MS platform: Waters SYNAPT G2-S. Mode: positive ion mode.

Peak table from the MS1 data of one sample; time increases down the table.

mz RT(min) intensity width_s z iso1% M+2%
141.9584 0.57 1.2e4 16 - - -
102.0131 0.57 5.7e3 16 - - -
105.9628 0.57 5.1e3 12 - - -
246.8615 0.57 5.0e3 20 - - -
230.8893 0.57 4.9e3 16 - - -
138.9636 0.57 4.5e3 16 - - -
116.9752 0.57 4.0e3 16 - - -
166.9586 0.57 3.6e3 16 - - -
149.9525 0.57 3.5e3 12 - - -
109.9588 0.57 2.4e3 12 - - -
151.9498 0.57 2.2e3 15 - - -
130.0077 0.57 2.1e3 20 - - -
108.9611 0.57 2.1e3 20 - - -
258.8848 0.57 1.8e3 16 - - -
114.9639 0.57 1.8e3 23 - - -
240.8807 0.57 1.7e3 15 - - -
158.0023 0.57 1.6e3 16 - - -
152.9790 0.57 1.6e3 20 - - -
100.9316 0.57 1.3e3 16 - - -
160.9641 0.57 1.2e3 16 - - -
241.8835 0.57 1.2e3 25 - - -
218.8670 0.57 1.2e3 28 - - -
139.9633 0.57 1.1e3 16 - - -
186.9002 0.57 1.1e3 15 - - -
109.9690 0.57 1.0e3 16 - - -
194.0063 0.57 1.0e3 16 - - -
217.8593 0.57 9.9e2 20 - - -
201.8873 0.57 9.6e2 16 - - -
262.8590 0.57 9.5e2 16 - - -
295.8366 0.63 9.7e2 23 - - -
365.1036 0.77 6.4e3 16 - - -
154.9668 0.77 1.0e3 13 - - -
113.9397 0.77 9.3e2 25 - - -
217.1040 0.90 5.5e4 16 - - -
261.1299 0.90 2.4e4 12 - - -
173.0784 0.90 8.4e3 16 - - -
131.9300 0.90 1.6e3 16 - - -
123.0551 0.90 1.5e3 28 - - -
194.1169 1.83 2.6e3 23 - - -
173.0779 1.91 8.4e3 15 - - -
149.0705 1.97 2.3e3 20 - - -
217.1040 2.03 3.4e4 15 - - -
261.1296 2.11 1.0e5 16 - - -
133.0759 2.11 7.2e4 16 - - -
321.1506 2.11 1.6e4 12 1 15 -
157.0831 2.11 4.8e3 16 - - -
303.1388 2.11 2.8e3 16 - - -
335.1655 2.11 2.2e3 16 - - -
201.0729 2.11 2.1e3 16 - - -
239.1486 2.11 1.8e3 20 - - -
434.7741 2.11 1.3e3 28 2 76 -
305.1554 2.17 9.3e4 13 - - -
195.0355 2.17 3.2e4 16 - - -
300.1971 2.17 1.9e4 13 2 39 -
116.9678 2.17 1.0e4 16 - - -
599.3852 2.17 9.6e3 13 1 35 -
193.1378 2.17 7.8e3 21 2 25 -
223.4864 2.17 6.6e3 17 3 33 -
283.1736 2.17 6.5e3 17 - - -
133.0857 2.17 4.9e3 21 - - -
365.1759 2.17 4.3e3 16 - - -
231.1197 2.17 3.4e3 17 - - -
302.1945 2.17 3.3e3 21 - - -
245.0985 2.17 1.9e3 25 - - -
216.1219 2.17 1.6e3 17 - - -
225.1091 2.17 1.1e3 21 - - -
245.1494 2.17 9.9e2 20 - - -
316.2103 2.25 3.5e4 17 - - -
409.2011 2.25 4.6e3 17 - - -
202.1065 2.25 3.4e3 17 - - -
250.1534 2.25 3.1e3 25 - - -
123.1167 2.25 3.0e3 25 - - -
177.1119 2.25 2.8e3 28 - - -
102.0911 2.25 2.2e3 25 - - -
238.6617 2.25 2.0e3 13 - - -
293.1906 2.25 1.4e3 20 - - -
171.1249 2.25 1.4e3 17 - - -
345.2368 2.25 1.3e3 21 - - -
459.2661 2.25 1.3e3 25 - - -
318.2155 2.25 1.2e3 33 - - -
114.0913 2.25 1.0e3 17 - - -
259.1134 2.25 9.1e2 37 - - -
350.2042 2.30 5.2e3 20 - - -
434.0297 2.30 2.9e3 12 2 31 -
453.2267 2.30 2.7e3 17 - - -
289.1247 2.30 2.6e3 12 - - -
491.7919 2.30 1.9e3 15 2 68 -
243.1456 2.30 1.6e3 37 2 20 -
256.8262 2.30 1.3e3 17 - - -
578.0351 2.30 1.1e3 15 3 78 -
300.2153 2.38 2.9e4 12 1 19 -
433.7776 2.38 2.5e3 15 2 72 -
347.4261 2.38 2.3e3 15 - - -
213.1085 2.38 2.0e3 20 - - -
347.2230 2.38 1.8e3 28 - - -
179.0633 2.44 2.2e4 17 - - -
416.2249 2.44 1.0e4 20 1 21 -
215.1247 2.44 6.8e3 20 - - -
497.2535 2.44 3.3e3 15 - - -
164.0398 2.44 3.1e3 15 - - -
171.0990 2.44 1.6e3 20 - - -
319.1707 2.50 1.0e4 12 - - -
451.2113 2.50 3.7e3 12 - - -
347.1652 2.50 3.6e3 25 - - -
289.1606 2.50 2.7e3 20 - - -
653.6573 2.50 1.8e3 28 - - -
541.2801 2.50 1.7e3 15 - - -
261.4970 2.64 1.0e4 12 3 56 -
267.1694 2.64 5.2e3 33 - - -
363.1967 2.64 4.9e3 13 - - -
284.1839 2.64 2.9e3 45 2 48 -
391.1895 2.64 1.6e3 28 - - -
116.9748 2.64 1.3e3 60 - - -
391.7429 2.72 3.8e3 13 - - -
585.3048 2.72 2.0e3 21 - - -
338.2126 2.72 1.4e3 25 - - -
140.9909 2.72 9.6e2 17 - - -
525.2840 2.78 3.8e5 13 - - -
503.3021 2.78 4.6e4 17 - - -
326.1608 2.86 1.3e3 23 - - -
629.3278 2.86 1.1e3 17 - - -
114.9644 2.86 9.6e2 96 - - -
327.2066 2.86 9.0e2 41 - - -
261.4974 2.91 8.5e3 12 - - -
190.1245 2.91 2.7e3 28 3 22 -
250.9010 2.91 1.3e3 25 - - -
370.2324 2.91 1.1e3 20 - - -
569.3101 2.97 3.3e5 12 1 23 -
547.3284 2.97 4.1e4 12 - - -
427.2620 2.97 4.8e3 15 - - -
267.4200 2.97 2.8e3 20 - - -
213.6388 2.97 9.6e2 12 - - -
357.2125 3.05 1.2e5 17 2 39 -
250.1535 3.05 3.1e4 17 2 29 -
736.4019 3.05 8.3e3 15 - - -
714.4196 3.05 8.1e3 15 - - -
143.0942 3.05 3.9e3 20 - - -
583.2896 3.05 2.6e3 12 - - -
459.2672 3.05 2.0e3 24 - - -
348.1743 3.05 1.4e3 20 - - -
391.4917 3.11 4.0e3 21 2 47 -
479.2426 3.11 3.2e3 24 1 15 -
338.2143 3.11 1.2e3 17 - - -
613.3355 3.19 1.1e5 17 - - -
318.1631 3.19 7.5e4 17 - - -
391.7430 3.19 3.0e3 25 - - -
481.2590 3.19 2.7e3 17 - - -
437.2328 3.19 2.4e3 40 - - -
521.6524 3.19 2.1e3 17 - - -
216.1224 3.25 3.6e3 20 - - -
221.0737 3.25 1.3e3 20 - - -
229.1405 3.33 1.3e4 15 1 10 -
227.1251 3.33 9.9e2 25 - - -
523.2680 3.38 3.2e3 20 - - -
370.1864 3.38 1.0e3 23 - - -
340.1765 3.44 7.7e4 15 2 28 -
657.3618 3.44 4.7e4 12 - - -
329.1852 3.44 4.7e3 12 - - -
271.1501 3.44 9.9e2 23 - - -
239.0884 3.52 6.1e3 16 - - -
273.1665 3.58 5.0e3 20 1 19 -
125.9861 3.58 1.6e3 349 - - -
309.1802 3.66 1.0e4 23 - - -
165.0474 3.66 3.6e3 16 - - -
202.1205 3.66 3.4e3 12 - - -
416.2245 3.66 1.7e3 21 - - -
243.1187 3.72 1.3e3 16 - - -
362.1890 3.85 1.5e5 12 2 33 -
701.3876 3.85 5.1e4 12 - - -
351.1979 3.85 1.5e4 12 - - -
525.2841 3.85 6.8e3 12 - - -
188.1028 3.85 3.0e3 12 - - -
613.3361 3.85 2.8e3 16 - - -
210.1148 3.85 2.6e3 20 - - -
144.0774 3.85 2.2e3 12 - - -
317.1555 3.85 1.1e3 25 - - -
369.1782 3.99 1.4e3 15 - - -
611.3215 4.13 2.2e3 35 - - -
185.1145 4.19 4.9e3 20 - - -
241.0675 4.19 1.5e3 20 - - -
384.2018 4.27 1.3e5 12 2 35 -
745.4136 4.27 3.1e4 12 - - -
373.2110 4.27 2.6e4 12 2 36 -
392.1868 4.27 9.0e3 12 - - -
362.2205 4.27 7.5e3 12 - - -
569.3102 4.27 5.7e3 12 - - -
613.3364 4.27 5.1e3 12 - - -
525.2833 4.27 4.4e3 12 - - -
755.6148 4.27 4.3e3 20 - - -
133.0858 4.27 4.2e3 20 - - -
188.1031 4.27 2.8e3 8 - - -
232.1287 4.27 2.6e3 12 - - -
210.1153 4.27 2.6e3 12 - - -
547.3276 4.27 1.2e3 12 - - -
755.3656 4.32 4.4e3 16 2 56 -
755.1117 4.32 2.7e3 16 - - -
179.0637 4.32 2.5e3 20 1 14 -
257.1347 4.46 1.2e3 28 - - -
391.1899 4.46 1.0e3 28 - - -
655.3466 4.66 2.0e3 40 1 29 -
